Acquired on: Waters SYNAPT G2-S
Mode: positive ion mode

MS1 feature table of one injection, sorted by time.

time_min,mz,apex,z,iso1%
9.92,261.129,1.3e2,-,-
9.92,125.957,1.3e2,-,-
9.92,367.263,1.2e2,-,-
9.94,209.111,3.7e2,-,-
9.94,87.997,3.6e2,-,-
9.94,102.084,3.4e2,-,-
9.94,267.193,3.4e2,-,-
9.94,327.178,1.9e2,-,-
9.94,135.986,1.8e2,-,-
9.94,251.126,1.7e2,-,-
9.94,207.172,1.5e2,-,-
9.95,257.134,4.4e2,-,-
9.95,295.196,2.6e2,-,-
9.95,122.957,2.0e2,-,-
9.95,239.162,1.9e2,-,-
9.95,227.120,1.2e2,-,-
9.95,96.965,1.1e2,-,-
9.97,191.936,2.7e2,-,-
9.97,158.089,2.0e2,-,-
9.97,277.139,1.9e2,-,-
9.97,225.107,1.5e2,-,-
9.97,177.085,1.3e2,-,-
9.97,245.135,1.3e2,-,-
9.97,183.956,1.1e2,-,-
9.98,195.134,4.3e2,-,-
9.98,262.114,3.4e2,-,-
9.98,381.258,2.9e2,-,-
9.98,161.092,2.9e2,-,-
9.98,358.286,2.9e2,-,-
9.98,265.176,2.5e2,-,-
9.98,97.955,2.3e2,-,-
9.98,657.334,2.2e2,-,-
9.98,397.173,1.9e2,-,-
9.98,111.960,1.7e2,-,-
9.98,453.217,1.6e2,-,-
9.99,171.144,4.3e2,-,-
9.99,170.091,2.3e2,-,-
9.99,78.992,1.8e2,-,-
9.99,121.094,1.8e2,-,-
9.99,293.111,1.7e2,-,-
